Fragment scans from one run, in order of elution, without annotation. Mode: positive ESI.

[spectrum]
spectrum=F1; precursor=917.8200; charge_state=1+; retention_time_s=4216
"M/Z","I"
"601.9167","1748"
"602.6757","3279"
"604.5511","1960"
"617.5833","5415"
"618.5803","10000"
"619.5347","1840"
"620.6322","3325"
"857.8127","1923"
"882.9226","5771"
"900.8729","8823"

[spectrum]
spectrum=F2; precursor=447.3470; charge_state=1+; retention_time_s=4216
"M/Z","I"
"85.1153","1639"
"99.1131","1399"
"141.0764","6772"
"148.9335","468"
"289.0932","10000"
"307.1395","3237"
"431.0627","507"

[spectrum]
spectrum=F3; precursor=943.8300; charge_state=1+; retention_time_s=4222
"M/Z","I"
"576.7245","2069"
"602.6719","1404"
"604.6984","1129"
"616.6028","1172"
"661.6219","970"
"687.7310","1202"
"885.1490","1257"
"908.9351","1075"
"925.7576","3284"
"943.8181","10000"

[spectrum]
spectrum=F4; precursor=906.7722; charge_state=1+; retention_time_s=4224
"M/Z","I"
"601.6206","876"
"602.5958","545"
"621.5894","440"
"623.5975","10000"
"624.5825","5336"
"625.5879","4343"
"626.6057","2609"

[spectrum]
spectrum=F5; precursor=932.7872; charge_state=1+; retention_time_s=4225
"M/Z","I"
"615.6002","2210"
"617.6431","7820"
"619.5961","5424"
"633.6340","9776"
"635.6547","2906"
"650.6245","4086"
"652.6927","3248"
"897.9110","6564"
"914.9561","2504"
"915.8379","10000"

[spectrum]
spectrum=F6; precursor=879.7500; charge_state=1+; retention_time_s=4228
"M/Z","I"
"575.5748","913"
"577.5513","1011"
"579.5813","1010"
"597.5385","8480"
"599.5541","6775"
"601.5684","925"
"605.5868","1072"
"623.5493","10000"
"625.5551","986"
"862.8319","1242"

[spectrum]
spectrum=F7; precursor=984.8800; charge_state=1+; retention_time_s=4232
"M/Z","I"
"337.3506","1424"
"601.6074","1735"
"656.6855","1282"
"680.7323","1563"
"700.5721","1732"
"702.8516","1672"
"925.0883","1263"
"966.1252","2217"
"966.9829","10000"
"967.9434","1785"

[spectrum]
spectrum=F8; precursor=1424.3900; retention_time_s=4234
"M/Z","I"
"324.9628","2639"
"341.1294","3679"
"355.0827","4414"
"414.9981","888"
"429.0381","10000"
"503.0521","6064"
"576.2409","1181"
"627.6372","1020"
"1028.2246","948"
"1171.9187","1378"

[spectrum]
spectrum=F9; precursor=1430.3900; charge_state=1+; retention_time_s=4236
"M/Z","I"
"341.0045","1172"
"343.0899","1206"
"356.1328","2619"
"357.7585","1231"
"430.3437","2133"
"431.2072","10000"
"505.2333","1937"
"725.1891","1290"
"1010.0221","1518"
"1318.5715","1657"

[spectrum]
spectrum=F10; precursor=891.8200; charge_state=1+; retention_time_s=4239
"M/Z","I"
"553.5677","4859"
"590.5906","5248"
"591.5869","10000"
"592.6078","8130"
"593.6438","3117"
"603.6229","3932"
"604.5812","5112"
"605.6050","4517"
"606.6024","3388"
"874.8708","8036"

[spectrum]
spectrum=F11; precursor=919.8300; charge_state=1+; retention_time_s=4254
"M/Z","I"
"577.5807","2890"
"578.7253","4021"
"603.7273","2143"
"604.6344","4479"
"618.7120","2391"
"619.7106","6271"
"620.6838","10000"
"639.6372","2550"
"901.9370","4645"
"902.9346","3596"

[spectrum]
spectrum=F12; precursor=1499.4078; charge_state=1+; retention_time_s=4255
"M/Z","I"
"341.0293","3582"
"354.8544","2844"
"385.1002","1648"
"429.7254","10000"
"503.1057","6772"
"504.1966","2242"
"578.0696","2615"
"1219.0994","1781"
"1245.5526","2296"
"1467.4681","2654"

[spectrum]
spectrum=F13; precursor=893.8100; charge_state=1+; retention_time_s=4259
"M/Z","I"
"555.6087","1945"
"577.5388","2273"
"578.5564","4111"
"593.6127","3691"
"594.6331","3879"
"619.5297","4465"
"620.6014","10000"
"858.8315","2201"
"875.8593","3357"
"876.9027","3662"

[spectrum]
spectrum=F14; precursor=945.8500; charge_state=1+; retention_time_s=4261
"M/Z","I"
"348.8930","3672"
"603.6479","5874"
"604.6915","7583"
"617.6514","4342"
"618.5984","10000"
"689.7529","4414"
"885.8661","3956"
"900.8739","3383"
"927.8612","7852"
"928.9054","6857"

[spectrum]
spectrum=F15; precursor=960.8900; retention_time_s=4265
"M/Z","I"
"579.5692","1155"
"617.5579","998"
"633.6257","1428"
"661.7111","1048"
"677.9210","1226"
"897.8932","1517"
"915.8624","2446"
"925.9149","3918"
"942.9626","4748"
"943.8878","10000"

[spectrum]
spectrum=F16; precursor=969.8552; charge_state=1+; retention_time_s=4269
"M/Z","I"
"619.6677","1172"
"622.8019","1016"
"636.4812","1129"
"670.7710","1957"
"687.7025","1095"
"910.1420","1227"
"924.0854","1060"
"934.0952","1603"
"952.1042","10000"
"953.0327","7604"

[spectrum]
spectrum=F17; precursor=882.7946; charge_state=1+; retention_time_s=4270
"M/Z","I"
"577.5426","682"
"597.5318","3298"
"598.5712","2433"
"599.5693","10000"
"600.5371","6833"
"601.5704","1660"
"602.5579","879"
"603.6042","694"
"625.5752","8673"
"626.5732","6355"

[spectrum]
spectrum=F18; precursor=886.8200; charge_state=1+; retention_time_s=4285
"M/Z","I"
"537.4756","1833"
"564.5731","2876"
"565.5556","3242"
"601.5443","9033"
"602.5505","9541"
"603.5297","2852"
"604.5604","3596"
"867.8519","1659"
"868.8772","5933"
"869.8462","10000"

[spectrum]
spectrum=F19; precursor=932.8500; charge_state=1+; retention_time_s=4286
"M/Z","I"
"607.6296","1009"
"629.6443","1082"
"630.6476","1852"
"631.6339","1681"
"632.6490","995"
"633.6625","1162"
"659.6512","1064"
"915.0309","1128"
"915.8768","10000"
"932.8579","1528"

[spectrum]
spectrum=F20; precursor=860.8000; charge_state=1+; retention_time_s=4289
"M/Z","I"
"538.6196","951"
"539.5327","744"
"561.5190","3064"
"563.6031","3423"
"575.5891","873"
"587.6229","4102"
"603.5802","1381"
"604.5741","980"
"842.7502","1183"
"843.7946","10000"

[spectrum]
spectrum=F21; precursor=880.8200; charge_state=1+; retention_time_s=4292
"M/Z","I"
"552.5752","567"
"577.6227","2554"
"578.6298","7900"
"579.6116","9946"
"580.6093","5459"
"581.5923","5376"
"605.6669","2212"
"606.6412","7974"
"607.6222","10000"
"863.8892","1688"

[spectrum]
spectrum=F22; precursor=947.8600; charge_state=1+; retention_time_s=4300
"M/Z","I"
"603.7390","4936"
"604.6970","4632"
"606.7566","5827"
"615.6779","3879"
"619.7205","3697"
"620.6368","4859"
"648.6578","4220"
"903.9106","4873"
"929.8387","7620"
"930.9619","10000"

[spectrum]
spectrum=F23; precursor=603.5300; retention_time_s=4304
"M/Z","I"
"135.0752","883"
"149.1156","665"
"163.1011","442"
"165.1115","417"
"247.2467","2404"
"265.2443","10000"
"319.2397","479"
"321.2831","1959"
"339.3095","2836"
"529.5489","1808"

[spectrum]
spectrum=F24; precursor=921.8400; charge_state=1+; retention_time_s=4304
"M/Z","I"
"602.5929","1239"
"605.5690","2302"
"606.7333","5381"
"619.5864","4705"
"620.6331","10000"
"621.5844","4211"
"622.6915","6006"
"886.9117","2983"
"903.8606","3347"
"904.8568","5073"

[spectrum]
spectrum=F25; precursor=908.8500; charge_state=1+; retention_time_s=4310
"M/Z","I"
"604.6071","1440"
"605.5692","5107"
"606.5769","8647"
"607.5746","10000"
"608.5782","8970"
"609.5770","5903"
"625.5463","3174"
"627.5563","3352"
"890.8591","568"
"891.8585","2686"

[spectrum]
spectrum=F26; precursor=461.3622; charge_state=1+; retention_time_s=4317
"M/Z","I"
"85.0965","2886"
"99.1016","3965"
"141.0859","8350"
"148.9912","1131"
"155.0831","5381"
"289.1777","10000"
"303.0989","9741"
"307.1681","5015"
"321.2534","3245"
"443.3130","1857"

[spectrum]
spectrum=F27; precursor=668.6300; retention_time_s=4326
"M/Z","I"
"311.3778","463"
"369.3319","3789"
"370.3796","10000"
"371.3762","6758"
"605.6310","540"
"623.5388","688"
"650.6086","1498"
"651.6434","1195"

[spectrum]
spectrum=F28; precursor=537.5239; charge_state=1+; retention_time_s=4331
"M/Z","I"
"127.1331","785"
"155.0923","1473"
"169.1544","1210"
"225.2291","2251"
"263.2677","1876"
"281.2084","7627"
"297.2826","2234"
"504.1252","2861"
"520.0907","10000"
"521.0763","1102"

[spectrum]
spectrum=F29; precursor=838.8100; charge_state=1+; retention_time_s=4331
"M/Z","I"
"537.5369","4622"
"538.5222","3386"
"539.5720","4036"
"551.6725","1910"
"564.5859","7114"
"565.5852","10000"
"579.6472","1613"
"779.7209","3633"
"820.9873","2224"
"821.8116","6797"

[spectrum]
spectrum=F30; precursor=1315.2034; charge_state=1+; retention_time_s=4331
"M/Z","I"
"750.6204","1436"
"851.1213","1456"
"859.0059","1661"
"1001.9745","1569"
"1060.7725","1569"
"1187.3907","2566"
"1255.1455","2573"
"1258.2140","1432"
"1283.1626","1549"
"1299.2964","10000"

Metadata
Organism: Mus musculus
MS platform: LTQ Orbitrap Velos
Sample: method: lipidomics LC-MS/MS positive mode, LTQ Orbitrap Velos; material: lung; time: 4 days
Data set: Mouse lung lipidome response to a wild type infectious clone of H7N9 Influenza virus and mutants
